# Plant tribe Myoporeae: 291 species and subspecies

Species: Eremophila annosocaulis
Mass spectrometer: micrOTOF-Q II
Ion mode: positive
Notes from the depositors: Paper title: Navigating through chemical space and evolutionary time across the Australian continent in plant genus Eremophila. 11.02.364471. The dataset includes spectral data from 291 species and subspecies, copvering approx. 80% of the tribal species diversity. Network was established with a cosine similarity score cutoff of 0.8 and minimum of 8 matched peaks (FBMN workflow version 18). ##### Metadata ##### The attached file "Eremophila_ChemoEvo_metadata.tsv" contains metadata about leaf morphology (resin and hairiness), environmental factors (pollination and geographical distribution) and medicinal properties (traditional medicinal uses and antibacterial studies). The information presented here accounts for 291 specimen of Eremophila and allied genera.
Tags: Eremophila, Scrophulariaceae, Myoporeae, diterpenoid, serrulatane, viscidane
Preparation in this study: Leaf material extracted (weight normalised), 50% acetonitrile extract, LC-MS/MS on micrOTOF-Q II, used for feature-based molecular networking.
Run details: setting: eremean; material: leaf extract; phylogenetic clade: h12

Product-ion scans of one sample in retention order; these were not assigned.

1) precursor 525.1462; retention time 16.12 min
165.0169 (12), 241.0962 (4), 257.0764 (7), 269.0791 (100), 270.0837 (18), 521.8832 (3), 525.1490 (4)

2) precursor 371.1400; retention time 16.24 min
71.0871 (18), 72.0879 (4), 81.0695 (100), 82.0728 (6), 99.0798 (30), 149.0201 (8), 153.0177 (33), 199.0725 (19), 200.0734 (4), 227.0695 (56), 228.0776 (13), 255.0628 (25), 256.0709 (6), 273.0752 (47), 274.0781 (12)

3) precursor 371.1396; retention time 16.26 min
71.0855 (23), 79.0536 (5), 81.0695 (100), 82.0724 (9), 99.0801 (40), 100.0829 (3), 149.0236 (9), 153.0184 (31), 199.0747 (19), 227.0703 (64), 228.0722 (10), 255.0655 (24), 256.0688 (4), 273.0764 (39), 274.0783 (8)

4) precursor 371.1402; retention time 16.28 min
71.0853 (25), 79.0536 (4), 81.0695 (100), 82.0740 (7), 99.0803 (35), 149.0223 (8), 153.0184 (34), 199.0752 (15), 227.0697 (64), 228.0751 (10), 255.0655 (27), 256.0681 (5), 273.0757 (40), 274.0790 (7)

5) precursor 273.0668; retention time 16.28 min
91.0536 (5), 103.0542 (9), 131.0843 (3), 149.0231 (53), 150.0271 (5), 153.0175 (81), 154.0220 (4), 181.0614 (5), 199.0757 (100), 199.1540 (3), 200.0764 (19), 209.0607 (4), 226.0654 (4), 227.0743 (21), 228.0787 (4), 255.0701 (7), 271.0587 (3)

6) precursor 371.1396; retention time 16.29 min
71.0849 (27), 79.0546 (4), 81.0695 (100), 82.0735 (6), 99.0803 (40), 149.0233 (9), 153.0177 (34), 199.0751 (17), 227.0699 (60), 228.0721 (9), 255.0642 (28), 256.0699 (4), 273.0749 (42), 274.0781 (5)

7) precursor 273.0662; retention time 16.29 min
91.0541 (10), 103.0536 (7), 149.0236 (41), 150.0250 (4), 153.0189 (53), 153.0676 (6), 154.0225 (5), 181.0653 (3), 199.0758 (100), 200.0782 (12), 227.0698 (9), 228.0718 (3), 255.0732 (5)

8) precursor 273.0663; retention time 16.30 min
91.0549 (9), 103.0536 (5), 121.0263 (4), 149.0223 (41), 150.0227 (5), 153.0187 (61), 153.0691 (4), 154.0199 (4), 181.0709 (4), 199.0754 (100), 200.0782 (12), 227.0702 (21), 228.0748 (4), 255.0637 (5)

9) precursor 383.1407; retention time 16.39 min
69.0681 (9), 83.0848 (31), 105.0317 (7), 111.0822 (12), 149.0224 (6), 153.0156 (12), 175.1127 (5), 199.0785 (9), 227.0708 (50), 228.0737 (13), 255.0666 (100), 256.0643 (16), 273.0737 (11)

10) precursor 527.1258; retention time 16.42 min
81.0484 (5), 105.0699 (13), 106.0808 (6), 166.9973 (58), 185.0146 (13), 225.1114 (5), 243.0617 (8), 255.0746 (6), 257.0790 (7), 258.0752 (6), 269.0717 (14), 271.0580 (100), 271.1899 (6), 272.0723 (7), 322.2390 (6), 450.3752 (5)

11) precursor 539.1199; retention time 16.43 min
109.0645 (4), 121.1246 (5), 151.1067 (4), 165.0201 (10), 257.0833 (8), 269.0858 (26), 270.0743 (5), 271.0572 (16), 283.0585 (100), 283.1606 (7), 284.0664 (13), 325.1772 (4)

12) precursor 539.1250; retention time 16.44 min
165.0171 (9), 269.0805 (27), 270.0815 (8), 271.0530 (9), 283.0607 (100), 284.0602 (20), 285.0593 (3), 486.2964 (4)

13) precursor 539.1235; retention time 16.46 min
81.0722 (4), 131.0561 (3), 165.0165 (11), 201.1733 (4), 257.0779 (7), 269.0824 (27), 270.0822 (9), 271.0573 (10), 283.0612 (100), 284.0622 (20), 285.0646 (4), 297.8724 (5), 321.1880 (5)

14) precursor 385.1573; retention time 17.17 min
85.0998 (10), 95.0859 (100), 113.0983 (15), 149.0521 (5), 153.0228 (8), 199.0720 (7), 227.0698 (20), 255.0637 (21), 273.0738 (28), 369.2697 (5)

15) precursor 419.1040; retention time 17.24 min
77.0365 (5), 105.0327 (100), 106.0368 (11), 123.1111 (3), 257.0445 (8), 331.0971 (11), 359.0913 (3), 377.0954 (4)

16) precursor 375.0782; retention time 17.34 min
77.0381 (4), 95.0583 (6), 105.0335 (100), 106.0339 (7), 175.0755 (3), 210.1124 (5)

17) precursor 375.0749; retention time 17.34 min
77.0376 (5), 105.0347 (100), 106.0354 (15), 292.1958 (4)

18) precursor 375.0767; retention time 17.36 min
77.0368 (3), 95.0513 (4), 105.0331 (100), 105.1040 (3), 106.0373 (9)

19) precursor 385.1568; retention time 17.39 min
85.1001 (78), 86.1035 (7), 91.0527 (8), 95.0851 (14), 113.0591 (11), 113.0948 (70), 114.1033 (4), 127.0871 (4), 149.0205 (15), 153.0191 (42), 199.0730 (10), 227.0706 (100), 228.0723 (15), 255.0672 (46), 256.0704 (12), 273.0736 (58), 274.0779 (10), 340.9524 (4)

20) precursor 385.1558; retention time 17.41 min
85.1006 (100), 86.1039 (10), 95.0843 (12), 113.0957 (72), 114.0976 (9), 149.0238 (20), 153.0196 (49), 154.0225 (10), 156.0458 (4), 199.0784 (31), 227.0686 (100), 228.0759 (22), 255.0686 (44), 256.0663 (12), 273.0735 (77), 274.0824 (21)

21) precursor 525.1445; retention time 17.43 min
165.0169 (18), 166.0223 (5), 185.0775 (7), 269.0776 (100), 270.0819 (14), 271.1301 (6)

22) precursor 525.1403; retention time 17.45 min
165.0188 (13), 269.0796 (100), 269.1714 (6), 270.0829 (21), 271.0770 (7), 273.2317 (6), 315.1222 (4)

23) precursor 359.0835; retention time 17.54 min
77.0380 (5), 85.0278 (5), 105.0328 (100), 106.0383 (16)

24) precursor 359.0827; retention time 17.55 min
77.0374 (11), 81.0689 (4), 86.0644 (4), 105.0340 (100), 106.0360 (5)

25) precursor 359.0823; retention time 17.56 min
77.0374 (9), 105.0333 (100), 106.0324 (4), 106.0524 (4), 107.0791 (4), 121.0995 (4), 359.0862 (17)

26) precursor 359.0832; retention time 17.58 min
77.0398 (6), 105.0339 (100), 106.0355 (15)

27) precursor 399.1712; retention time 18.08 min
67.0556 (21), 81.0683 (6), 83.0832 (8), 109.1008 (100), 110.1080 (5), 153.0196 (22), 167.0379 (6), 199.0739 (13), 227.0689 (47), 255.0679 (15), 255.1089 (8), 273.0759 (24), 273.1372 (8)

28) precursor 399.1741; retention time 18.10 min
67.0545 (14), 81.0695 (6), 83.0871 (13), 84.0878 (5), 109.1010 (100), 110.1016 (7), 153.0157 (10), 155.0360 (6), 199.0756 (6), 227.0678 (30), 231.0604 (7), 255.0671 (14), 255.1247 (6), 256.0713 (5), 273.0753 (33)

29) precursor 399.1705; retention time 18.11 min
67.0562 (10), 80.0595 (4), 81.0689 (4), 83.0850 (13), 109.1010 (100), 110.1042 (12), 149.0203 (4), 151.1403 (4), 153.0153 (13), 199.0790 (10), 200.0712 (6), 227.0724 (30), 228.0633 (4), 255.0685 (7), 256.0744 (4), 273.0738 (25)

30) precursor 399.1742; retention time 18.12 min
67.0535 (9), 81.0706 (5), 83.0864 (25), 109.1010 (100), 110.1028 (5), 153.0151 (10), 153.0882 (6), 215.1353 (7), 227.0726 (25), 228.0741 (7), 255.0670 (15), 273.0748 (16), 274.0808 (4)

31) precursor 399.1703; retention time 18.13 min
67.0524 (7), 69.0753 (6), 83.0827 (10), 109.1003 (100), 110.1066 (7), 149.0383 (6), 153.0195 (20), 161.1491 (5), 199.0787 (10), 227.0711 (25), 255.0800 (7), 273.0754 (18), 274.0826 (10)

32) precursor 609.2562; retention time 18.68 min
96.0993 (80), 121.0850 (95), 314.3075 (100)

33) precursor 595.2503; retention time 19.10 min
265.2485 (6), 535.2629 (8), 595.2529 (100)

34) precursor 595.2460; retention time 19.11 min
204.1977 (100)

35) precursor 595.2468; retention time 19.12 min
93.0649 (4), 197.0053 (4), 247.2183 (5), 259.1860 (5), 595.2542 (100)

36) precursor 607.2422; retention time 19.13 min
249.1527 (73), 387.0450 (81), 547.2343 (100)

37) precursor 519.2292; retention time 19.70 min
71.0501 (5), 135.1188 (7), 149.1415 (6), 179.1127 (6), 187.1296 (6), 201.1615 (6), 219.1782 (8), 229.1565 (24), 230.1576 (9), 230.2021 (6), 247.1680 (100), 248.1754 (10), 249.1716 (6), 255.0630 (8), 256.0633 (6)

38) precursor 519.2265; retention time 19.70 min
71.0474 (10), 93.0687 (8), 95.0851 (10), 107.0850 (7), 135.1169 (8), 159.1133 (9), 160.1589 (6), 187.1197 (7), 201.1714 (6), 202.1632 (5), 219.1772 (13), 229.1546 (21), 247.1702 (100), 248.1711 (8), 255.0652 (13), 273.0772 (8)

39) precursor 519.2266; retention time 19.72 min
69.0415 (5), 71.0497 (15), 107.0481 (6), 109.0985 (15), 135.1165 (12), 159.1180 (10), 161.1311 (6), 165.0904 (9), 177.1288 (10), 187.1169 (9), 201.1655 (6), 219.1843 (5), 229.1581 (24), 230.1652 (6), 247.1691 (100), 248.1768 (16), 248.2601 (9)

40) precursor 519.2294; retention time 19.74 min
71.0495 (22), 109.1004 (18), 119.0847 (7), 135.1162 (16), 162.1119 (6), 173.1296 (7), 177.1299 (12), 179.1572 (7), 199.1375 (5), 203.1919 (5), 227.0880 (5), 229.1636 (19), 230.1620 (6), 247.1681 (100), 248.1775 (16), 255.0642 (13), 273.0801 (10)

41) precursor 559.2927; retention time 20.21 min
165.0198 (12), 201.1542 (5), 269.0799 (100), 270.0824 (20), 273.0952 (5), 407.1889 (5)

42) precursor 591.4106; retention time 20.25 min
411.3634 (100), 412.3610 (40), 413.3604 (6), 429.3746 (11), 430.3787 (5)

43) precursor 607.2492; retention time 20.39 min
127.0692 (8), 267.1554 (5), 547.2474 (8), 607.2500 (100)

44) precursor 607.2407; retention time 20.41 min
105.0789 (92), 217.1475 (82), 309.1711 (98), 547.2323 (100)

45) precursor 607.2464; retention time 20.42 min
83.0455 (4), 157.1015 (4), 427.2050 (4), 436.3655 (4), 547.2459 (6), 607.2524 (100)

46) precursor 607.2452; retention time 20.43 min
151.1551 (70), 231.1304 (76), 298.1672 (86), 547.2213 (100)

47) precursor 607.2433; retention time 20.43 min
171.1160 (40), 187.1042 (38), 273.0676 (46), 475.2984 (41), 547.2571 (100)

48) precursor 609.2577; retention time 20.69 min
552.3086 (12), 577.3079 (12), 591.2577 (100), 591.3640 (16), 592.2710 (48), 593.2281 (14)

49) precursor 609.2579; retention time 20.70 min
89.0575 (2), 540.7671 (2), 543.0710 (2), 577.2444 (2), 591.2607 (15), 592.2532 (4), 593.3020 (3), 609.2668 (100)

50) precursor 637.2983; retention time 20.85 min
272.1985 (6), 525.1879 (8), 581.2388 (56), 582.2487 (14), 583.2427 (5), 637.3030 (100)

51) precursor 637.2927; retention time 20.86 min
150.1345 (5), 393.0858 (7), 449.1337 (6), 525.1729 (11), 568.4287 (5), 581.2505 (56), 582.2523 (25), 583.2480 (5), 637.3008 (100)

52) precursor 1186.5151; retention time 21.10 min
593.2783 (100), 594.2838 (50), 594.5961 (4), 595.2788 (11)

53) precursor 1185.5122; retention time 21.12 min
593.2756 (100), 593.4097 (11), 594.2756 (49), 595.2809 (7)

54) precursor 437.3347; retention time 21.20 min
69.0747 (5), 81.0658 (10), 121.1097 (5), 148.1316 (6), 149.0948 (100), 150.1019 (15), 163.1482 (9), 173.1669 (5), 217.1561 (5), 233.1892 (6), 233.2916 (5), 234.1934 (5), 301.2482 (10)

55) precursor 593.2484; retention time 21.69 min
184.1096 (21), 428.2074 (19), 533.2432 (100), 534.2535 (51), 575.2631 (21)

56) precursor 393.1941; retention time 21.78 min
81.0733 (15), 137.1321 (21), 153.0179 (8), 257.0830 (100), 258.0878 (25), 302.1815 (10), 320.2623 (7), 376.2592 (96), 377.2609 (32)

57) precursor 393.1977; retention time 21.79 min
69.0744 (4), 81.0696 (20), 137.1297 (8), 153.0164 (4), 257.0810 (100), 258.0811 (27), 293.1924 (4), 376.2583 (73), 377.2621 (17), 378.2601 (5)

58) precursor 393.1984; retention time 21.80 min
81.0694 (19), 131.0481 (5), 137.1310 (12), 138.1363 (4), 153.0224 (3), 257.0793 (100), 258.0859 (14), 259.0833 (4), 376.2537 (56), 377.2682 (21), 378.2699 (4)

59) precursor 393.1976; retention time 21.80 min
81.0697 (16), 137.1326 (8), 153.0204 (5), 237.1534 (3), 257.0789 (100), 258.0833 (15), 376.2587 (39), 377.2520 (11), 393.1945 (4)

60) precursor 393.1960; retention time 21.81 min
81.0694 (19), 82.0729 (3), 137.1357 (7), 153.0113 (4), 257.0817 (100), 258.0874 (13), 376.2547 (39), 377.2585 (8)

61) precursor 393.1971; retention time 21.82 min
81.0703 (25), 131.0501 (3), 137.1325 (11), 153.0174 (4), 257.0821 (100), 258.0846 (29), 376.2579 (37), 377.2674 (16)

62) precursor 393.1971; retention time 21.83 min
81.0706 (12), 137.1305 (11), 153.0198 (4), 257.0804 (100), 258.0856 (12), 259.0909 (3), 292.2191 (3), 376.2597 (39), 377.2560 (16), 378.2716 (3)

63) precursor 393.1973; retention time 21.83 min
67.0535 (4), 81.0692 (16), 95.0851 (5), 103.0528 (4), 109.1143 (5), 131.0449 (4), 137.1325 (12), 153.0182 (5), 159.1254 (4), 257.0815 (100), 258.0844 (21), 376.2602 (58), 377.2629 (16), 393.2003 (3)

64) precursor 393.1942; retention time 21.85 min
81.0707 (19), 82.0767 (3), 137.1324 (12), 153.0206 (8), 195.1213 (4), 257.0804 (100), 258.0828 (17), 376.2583 (45), 377.2593 (18)

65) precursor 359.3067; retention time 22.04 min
67.0551 (19), 69.0680 (29), 71.0850 (100), 72.0892 (6), 81.0699 (45), 83.0855 (20), 85.1006 (83), 95.0858 (72), 97.1002 (28), 99.1166 (13), 109.1006 (52), 111.1160 (14), 113.1292 (10), 123.1175 (23), 137.1343 (9), 267.2662 (16), 285.2733 (8), 341.3154 (9)

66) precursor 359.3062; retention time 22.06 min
67.0531 (16), 69.0681 (21), 71.0854 (100), 72.0893 (10), 81.0708 (51), 83.0857 (30), 85.1002 (90), 95.0862 (62), 97.1008 (35), 99.1156 (18), 109.1015 (39), 111.1156 (18), 123.1187 (17), 127.1464 (7), 267.2664 (19), 268.2643 (9), 285.2746 (9), 341.2955 (20)

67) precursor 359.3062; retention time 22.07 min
67.0533 (22), 69.0694 (15), 71.0845 (92), 81.0704 (47), 83.0847 (46), 85.1013 (92), 95.0857 (100), 96.0858 (9), 97.1013 (36), 99.1150 (17), 109.1019 (45), 111.1154 (27), 113.1346 (9), 123.1152 (17), 137.1317 (11), 267.2693 (20), 285.2812 (13), 341.3012 (23)

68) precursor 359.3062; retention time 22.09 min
67.0524 (18), 69.0700 (18), 71.0854 (100), 81.0706 (30), 83.0855 (34), 85.1011 (88), 95.0864 (87), 96.0872 (13), 97.0993 (45), 99.1155 (12), 109.1005 (47), 111.1170 (21), 113.1339 (14), 123.1163 (15), 137.1335 (16), 267.2684 (28), 285.2756 (13), 341.3097 (16)

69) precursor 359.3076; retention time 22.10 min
67.0537 (17), 69.0685 (35), 71.0863 (95), 81.0688 (40), 83.0847 (47), 85.1010 (100), 95.0848 (83), 96.0883 (12), 97.1006 (33), 99.1165 (16), 109.1022 (47), 111.1157 (14), 123.1185 (11), 137.1337 (24), 249.2547 (16), 267.2662 (36), 285.2790 (13), 341.3020 (16)

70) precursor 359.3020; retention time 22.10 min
67.0533 (24), 69.0704 (11), 71.0849 (95), 81.0705 (49), 83.0860 (37), 85.1003 (53), 95.0863 (100), 96.0859 (10), 97.1011 (45), 99.1178 (15), 109.1011 (36), 111.1178 (13), 113.1353 (9), 123.1143 (29), 137.1271 (9), 267.2713 (18), 285.2904 (12), 341.3046 (18)

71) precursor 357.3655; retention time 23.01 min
69.0687 (79), 70.0760 (5), 71.0850 (40), 72.0913 (4), 83.0857 (86), 84.0880 (9), 85.1011 (34), 97.1009 (100), 98.1052 (12), 99.1183 (4), 111.1171 (56), 112.1243 (5), 113.1281 (5), 125.1336 (10), 139.1508 (4)

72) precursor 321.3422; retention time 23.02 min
69.0695 (100), 70.0750 (5), 71.0859 (23), 81.0694 (6), 83.0846 (99), 84.0886 (6), 85.1002 (30), 97.1013 (92), 98.1054 (14), 99.1170 (5), 111.1151 (53), 112.1283 (8), 125.1339 (7), 153.1843 (5)

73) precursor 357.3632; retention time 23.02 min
69.0700 (55), 70.0726 (4), 71.0852 (38), 83.0851 (73), 84.0910 (6), 85.1010 (20), 86.1022 (3), 97.1009 (100), 98.1079 (7), 99.1128 (5), 111.1160 (53), 112.1203 (4), 125.1305 (10), 139.1478 (5)

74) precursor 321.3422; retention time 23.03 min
67.0531 (4), 69.0693 (96), 70.0764 (4), 71.0865 (30), 81.0683 (3), 83.0858 (84), 85.1006 (15), 97.1004 (100), 98.1043 (7), 109.0996 (4), 111.1159 (47), 112.1176 (6), 125.1336 (6)
